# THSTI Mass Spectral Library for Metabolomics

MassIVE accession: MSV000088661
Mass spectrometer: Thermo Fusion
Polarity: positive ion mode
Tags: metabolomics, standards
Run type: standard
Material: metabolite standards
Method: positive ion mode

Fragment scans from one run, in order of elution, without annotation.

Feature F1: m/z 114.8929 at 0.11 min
**over 70%** 72.0808
**30 to 70%** 79.0540, 96.0805
**10 to 30%** 97.0647, 114.8933

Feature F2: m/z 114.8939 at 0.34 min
**over 70%** 72.0807, 74.0963, 96.0806
**30 to 70%** 74.0599, 79.0540, 97.0648
**10 to 30%** 50.8942, 58.9806

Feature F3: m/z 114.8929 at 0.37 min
**over 70%** 72.0807, 74.0964, 79.0541, 96.0809
**30 to 70%** 107.9778

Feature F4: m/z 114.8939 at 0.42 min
**over 70%** 72.0806, 79.0540
**30 to 70%** 69.0698, 74.0963, 96.0807, 97.0648
**10 to 30%** 91.0215

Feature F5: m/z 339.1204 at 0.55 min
**over 70%** 280.1324
**10 to 30%** 249.1141, 265.1089
**up to 10%** 234.0908, 250.0858, 322.1426

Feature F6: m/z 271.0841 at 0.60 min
**over 70%** 271.0838
**up to 10%** 91.8911, 112.8956, 148.8560, 258.7661

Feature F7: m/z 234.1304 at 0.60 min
**over 70%** 175.0944
**10 to 30%** 160.0711, 174.0916
**up to 10%** 132.0763, 144.0761, 159.0680

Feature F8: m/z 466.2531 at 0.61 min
**over 70%** 174.0911
**30 to 70%** 175.0944, 233.1280, 234.1315
**up to 10%** 216.1016, 217.1049

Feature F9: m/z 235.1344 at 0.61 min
**over 70%** 176.0975
**30 to 70%** 174.0910, 175.0945
**10 to 30%** 160.0710, 161.0743
**up to 10%** 131.0727, 132.0763, 133.0794, 143.0729, 144.0758, 145.0790, 159.0677, 218.1079

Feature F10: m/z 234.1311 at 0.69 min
**over 70%** 175.0944
**10 to 30%** 160.0709, 174.0911
**up to 10%** 132.0761, 144.0760, 159.0678

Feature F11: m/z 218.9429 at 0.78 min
**over 70%** 136.9398
**10 to 30%** 80.0493, 177.1018
**up to 10%** 58.9981, 144.9017

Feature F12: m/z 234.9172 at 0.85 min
**over 70%** 175.0944
**10 to 30%** 136.9400, 144.0759, 160.0709, 174.0910, 176.0977
**up to 10%** 132.0761, 159.0674, 217.1051

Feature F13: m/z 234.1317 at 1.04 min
**over 70%** 175.0944
**10 to 30%** 136.9398, 160.0709, 174.0910
**up to 10%** 132.0761, 143.0727, 159.0673

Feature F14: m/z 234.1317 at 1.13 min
**over 70%** 175.0943
**10 to 30%** 160.0710, 174.0909
**up to 10%** 131.0728, 132.0758, 136.9400, 144.0759, 159.0677, 217.1046

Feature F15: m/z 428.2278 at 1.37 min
**over 70%** 428.2268
**30 to 70%** 132.1017
**10 to 30%** 112.8958, 225.1114, 356.2061
**up to 10%** 52.9025, 60.0022, 93.9810, 406.7424

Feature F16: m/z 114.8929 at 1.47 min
**over 70%** 72.0807, 79.0540
**30 to 70%** 69.0697, 74.0962, 96.0806

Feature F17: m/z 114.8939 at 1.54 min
**over 70%** 72.0806, 79.0540
**30 to 70%** 69.0698, 74.0962, 96.0807

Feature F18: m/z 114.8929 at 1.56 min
**over 70%** 72.0806, 74.0963, 79.0541
**30 to 70%** 96.0807
**10 to 30%** 97.0647

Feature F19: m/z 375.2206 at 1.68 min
**over 70%** 375.2196
**30 to 70%** 132.1018
**10 to 30%** 112.8955, 114.8927, 133.1050
**up to 10%** 51.0473, 62.0446, 145.0072, 175.8821, 280.6963

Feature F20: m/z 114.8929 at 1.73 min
**over 70%** 72.0806, 79.0541, 96.0807
**30 to 70%** 69.0697, 74.0963, 97.0646, 114.8930
**10 to 30%** 57.8890

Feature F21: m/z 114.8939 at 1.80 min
**over 70%** 72.0806, 74.0963, 79.0542
**30 to 70%** 96.0806
**10 to 30%** 66.9977, 114.8925

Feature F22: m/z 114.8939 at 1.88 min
**over 70%** 79.0540, 96.0805
**30 to 70%** 72.0807, 73.0468, 97.0647, 114.8928
**10 to 30%** 69.0698, 100.8684

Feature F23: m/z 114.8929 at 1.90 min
**over 70%** 72.0807, 79.0541
**30 to 70%** 69.0698, 74.0964, 80.0575, 96.0807, 114.8932

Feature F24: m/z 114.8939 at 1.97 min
**over 70%** 79.0543
**30 to 70%** 72.0807, 74.0963, 96.0807

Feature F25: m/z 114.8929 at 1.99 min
**over 70%** 72.0806, 79.0541, 96.0807
**30 to 70%** 74.0963, 97.0648

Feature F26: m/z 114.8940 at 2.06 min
**over 70%** 72.0806, 79.0540, 96.0806
**30 to 70%** 69.0698, 74.0962, 80.0573, 97.0648, 108.8552

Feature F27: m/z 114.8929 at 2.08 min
**over 70%** 79.0541, 96.0807
**30 to 70%** 69.0697, 69.9540, 72.0807, 74.0965, 76.8768
**10 to 30%** 96.0505

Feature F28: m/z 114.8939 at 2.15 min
**over 70%** 72.0805, 79.0540
**30 to 70%** 74.0963, 96.0806, 97.0643
**10 to 30%** 74.0838, 110.0753

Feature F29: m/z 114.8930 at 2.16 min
**over 70%** 72.0807, 79.0541, 96.0806
**30 to 70%** 74.0963, 114.8931

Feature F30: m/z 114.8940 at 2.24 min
**over 70%** 70.0650, 79.0541, 96.0807
**30 to 70%** 69.0697, 72.0806, 74.0963
**10 to 30%** 58.9399

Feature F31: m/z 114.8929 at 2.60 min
**over 70%** 72.0806, 79.0540
**30 to 70%** 69.0695, 74.0598, 74.0962, 96.0806
**10 to 30%** 55.9474, 62.8930

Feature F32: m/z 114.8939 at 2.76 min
**over 70%** 72.0806, 79.0540
**30 to 70%** 51.0134, 74.0962, 80.0575, 96.0806
**10 to 30%** 108.8990

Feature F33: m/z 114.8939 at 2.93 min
**over 70%** 72.0807, 79.0540, 96.0805
**30 to 70%** 69.0699
**10 to 30%** 55.0239, 113.1235

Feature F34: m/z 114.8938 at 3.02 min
**over 70%** 72.0806, 79.0541
**30 to 70%** 69.0698, 96.0809, 97.0647

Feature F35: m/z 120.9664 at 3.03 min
**over 70%** 102.0913
**10 to 30%** 103.0947
**up to 10%** 76.0756, 84.0806

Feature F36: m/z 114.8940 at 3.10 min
**over 70%** 72.0806, 79.0541
**30 to 70%** 69.0698, 74.0599, 74.0963, 96.0808
**10 to 30%** 55.0557, 64.0681

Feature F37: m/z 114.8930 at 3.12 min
**over 70%** 72.0806, 79.0540, 96.0806
**30 to 70%** 69.0698, 74.0599, 74.0962, 94.0175, 97.0645, 105.9475
**10 to 30%** 56.0717, 62.9814

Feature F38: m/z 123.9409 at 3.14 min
**over 70%** 83.0602
**30 to 70%** 61.9529, 88.0827, 89.9084, 94.9928
**10 to 30%** 50.0253, 110.8581

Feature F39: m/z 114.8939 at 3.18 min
**over 70%** 72.0806, 79.0540, 96.0806
**30 to 70%** 69.0698
**10 to 30%** 53.9859

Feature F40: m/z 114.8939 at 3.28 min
**over 70%** 72.0806, 79.0541, 96.0806
**30 to 70%** 69.0698
**10 to 30%** 67.0542
